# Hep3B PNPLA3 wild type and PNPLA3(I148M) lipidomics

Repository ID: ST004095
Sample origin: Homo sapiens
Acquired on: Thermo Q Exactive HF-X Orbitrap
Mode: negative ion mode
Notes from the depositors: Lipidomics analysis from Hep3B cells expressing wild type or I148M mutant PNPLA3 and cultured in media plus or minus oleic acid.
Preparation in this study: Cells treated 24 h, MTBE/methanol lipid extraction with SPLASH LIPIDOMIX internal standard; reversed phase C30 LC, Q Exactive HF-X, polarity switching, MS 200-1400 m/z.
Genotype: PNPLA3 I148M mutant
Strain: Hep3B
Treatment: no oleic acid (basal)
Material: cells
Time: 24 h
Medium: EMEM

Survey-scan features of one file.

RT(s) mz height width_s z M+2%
647 745.6107 2.6e6 10 - -
647 659.5137 2.0e6 5 1 11
647 690.5080 1.7e6 13 1 13
647 709.6471 1.2e6 11 - -
648 818.5174 1.2e6 11 1 13
649 738.5087 2.0e6 7 1 14
649 1456.0580 9.7e5 7 1 47
649 733.5028 5.9e5 6 1 20
649 365.3423 5.9e5 6 1 -
649 747.5212 4.2e5 5 1 -
650 750.5298 5.6e7 14 - -
650 799.5499 5.8e6 7 - -
650 726.5086 2.1e6 5 1 12
650 761.5330 5.5e5 6 - -
650 713.4967 4.9e5 8 1 -
650 759.5191 4.3e5 6 1 -
650 561.2279 3.8e5 6 - -
651 744.5640 8.1e6 4 1 13
651 248.9602 3.1e6 8 1 -
651 698.5580 9.5e5 5 1 14
651 563.2277 5.0e5 6 1 69
651 747.6109 4.2e5 8 - -
651 560.2284 4.1e5 6 - -
652 762.5084 8.1e7 10 1 13
652 830.4958 9.7e5 10 1 20
653 812.5507 1.6e6 4 1 -
653 1468.0378 9.5e5 8 1 51
655 859.5350 8.5e5 8 1 -
655 1526.0204 4.7e5 5 1 -
656 1482.0737 1.2e6 10 1 40
657 716.5210 6.0e6 26 1 13
657 773.5817 3.2e6 9 1 14
657 1494.0532 2.5e6 6 1 54
657 214.3705 5.2e5 10 - -
657 766.5179 5.0e5 10 1 -
657 770.2818 4.9e5 13 - -
657 782.8853 4.8e5 11 - -
657 838.5603 4.6e5 7 1 -
657 906.5025 4.3e5 11 - -
658 776.4613 1.5e6 17 - -
658 776.4782 1.3e6 10 - -
658 776.6529 4.9e5 16 2 -
659 776.1282 4.3e5 14 - -
659 776.5452 2.2e8 17 1 13
659 1508.0900 5.8e6 10 1 44
659 844.5325 2.6e6 19 1 12
659 1520.0688 2.4e6 8 1 50
659 662.4773 9.4e5 7 1 -
661 788.5237 5.6e7 10 1 14
661 885.5505 1.5e6 10 1 17
661 776.9409 7.2e5 12 - -
662 856.5120 6.2e5 9 1 -
663 1534.1052 1.9e6 14 - -
663 1536.1116 9.1e5 14 - -
663 1546.0854 4.9e5 7 1 54
663 806.5732 4.2e5 10 - -
664 909.5491 4.9e6 6 1 19
665 776.6114 9.4e5 18 - -
665 802.6477 4.3e5 5 - -
666 1535.1097 1.9e6 13 - -
666 1608.1190 5.0e5 10 1 104
666 826.5609 7.9e7 10 1 14
666 1558.1064 2.3e6 10 1 62
666 1584.1221 1.4e6 12 1 49
667 894.5476 9.5e5 12 1 18
667 873.5500 4.0e5 9 - -
668 214.3690 5.3e5 20 - -
671 1420.0393 6.3e5 9 1 49
672 688.4926 3.0e7 9 1 11
673 852.5763 2.5e7 13 1 15
673 861.5500 1.0e7 10 1 15
673 1446.0531 6.6e5 10 1 47
673 787.5505 5.5e5 13 1 -
673 1593.0932 4.0e5 12 - -
674 860.5455 7.1e5 8 - -
676 834.5296 2.5e7 8 1 19
676 864.5618 5.1e5 9 - -
677 714.5085 3.9e7 11 1 -
677 749.5817 3.4e6 11 1 15
677 1470.0530 1.1e6 10 1 73
677 840.5533 7.0e5 6 1 -
677 782.4960 5.2e5 11 - -
677 1520.0695 4.3e5 8 1 -
677 1546.0825 4.2e5 10 - -
678 1454.0231 7.1e5 7 1 38
679 738.5086 1.2e8 7 1 12
679 568.4945 1.7e6 8 1 -
679 1478.0212 1.5e6 5 1 69
679 636.4828 7.5e5 6 1 -
679 806.4961 1.3e6 8 1 17
679 1547.0873 4.8e5 8 - -
680 1496.0685 1.8e6 9 1 50
680 1504.0375 1.6e6 5 1 38
681 802.5609 7.0e7 18 1 14
681 760.5140 1.1e7 24 1 12
681 1561.1241 5.2e5 14 1 -
682 721.5033 3.3e6 7 1 13
682 870.5483 9.6e5 41 1 -
682 899.5659 5.5e5 9 1 -
682 913.5729 5.2e5 12 - -
682 764.9241 4.3e5 7 - -
682 1533.0613 3.9e5 8 - -
683 768.5354 5.0e5 9 - -
683 214.3659 4.2e5 5 - -
684 1522.0837 1.6e6 10 1 53
684 953.5375 1.4e6 6 - -
684 214.3710 5.8e5 12 - -
685 885.5504 1.6e8 6 1 17
685 231.9314 2.3e6 6 - -
685 1651.0804 1.8e6 6 1 58
685 1530.0537 1.4e6 9 1 42
685 1643.1110 1.3e6 6 1 61
685 1772.1047 8.5e5 5 1 71
686 764.5240 1.3e8 10 1 13
686 747.5189 2.4e7 8 1 12
686 764.8993 4.5e5 10 - -
686 832.5111 1.8e6 12 1 -
686 954.5412 6.4e5 7 1 -
686 1548.1003 5.9e5 11 1 37
686 764.1326 5.0e5 10 3 -
686 1670.1292 4.7e5 5 - -
686 886.0620 4.0e5 5 - -
690 911.5660 2.7e6 12 1 -
691 790.5382 9.3e6 10 1 17
691 787.5326 1.4e6 14 - -
691 831.5854 7.9e5 16 1 -
693 714.5086 3.4e7 8 1 11
693 773.5345 2.1e6 15 1 -
693 761.5790 1.1e6 12 1 15
693 782.4959 8.2e5 9 1 14
695 814.5601 4.6e5 13 1 -
698 810.5296 2.1e7 10 1 14
699 740.5245 4.7e7 10 1 13
700 808.5115 1.2e6 10 1 -
702 746.5138 2.9e6 7 - -
702 840.5772 7.4e5 12 1 17
702 726.5086 4.0e5 8 1 18
703 836.5448 8.0e6 9 1 16
704 764.5474 7.3e6 10 1 15
705 797.5358 6.4e5 7 - -
706 772.5294 1.1e6 10 - -
707 865.5920 1.2e6 11 - -
707 737.5835 8.2e5 11 1 -
707 873.5500 7.9e5 7 1 -
708 797.6048 4.0e7 11 1 13
708 796.5987 2.7e6 11 - -
708 878.5920 2.0e6 14 - -
708 752.5241 2.0e6 10 1 15
709 831.5858 8.5e5 14 - -
711 786.5298 3.8e6 12 1 14
712 790.5619 2.9e7 14 1 13
712 828.5766 2.5e7 15 1 16
712 879.5954 9.4e5 15 - -
712 858.5498 7.4e5 16 1 20
712 1096.7004 4.6e5 7 1 26
713 852.5764 5.9e6 14 1 -
713 861.5502 2.4e6 12 1 15
713 896.5635 6.9e5 17 - -
713 582.5105 4.1e5 8 1 -
715 854.5916 8.8e6 17 1 16
715 709.5524 3.7e6 7 1 11
716 816.5770 8.8e6 19 1 15
716 775.5504 1.8e6 12 - -
717 801.5658 1.3e6 11 - -
718 875.5660 3.8e5 14 1 23
719 740.5244 1.5e7 11 1 13
719 808.5119 4.5e5 11 1 -
721 764.5240 3.7e7 8 1 -
721 702.5085 5.3e6 10 1 13
721 832.5111 1.1e6 8 1 -
721 887.5659 1.0e7 7 1 16
722 911.5660 1.5e6 6 1 -
723 766.5386 2.1e7 11 1 12
726 728.5243 9.4e6 10 1 13
726 840.5764 9.8e5 15 1 -
727 722.5137 1.5e6 8 1 12
727 866.5938 6.0e5 37 1 -
729 668.5475 3.9e5 8 1 -
730 582.5105 3.1e7 7 1 8
730 778.5387 4.1e6 8 1 14
730 536.5048 2.6e6 7 1 8
730 572.4817 1.4e6 9 1 36
730 861.5511 3.9e5 8 - -
731 650.4981 1.5e7 9 1 8
731 752.5242 1.3e7 8 1 13
731 599.5006 9.4e5 9 1 9
732 820.5118 4.5e5 7 1 15
733 748.5295 2.3e6 10 1 -
733 862.5573 4.4e5 10 1 -
735 812.5454 1.1e7 11 1 14
735 774.5294 1.3e6 14 1 -
735 899.5661 9.9e5 7 1 -
735 793.6289 7.3e5 29 1 14
736 836.5446 2.1e6 11 1 21
738 248.9602 2.3e6 14 - -
738 813.5973 1.5e6 26 1 15
742 842.5931 1.5e6 19 - -
744 754.5399 1.4e6 8 1 14
745 843.5952 9.9e5 15 1 -
745 838.5975 4.3e5 10 1 -
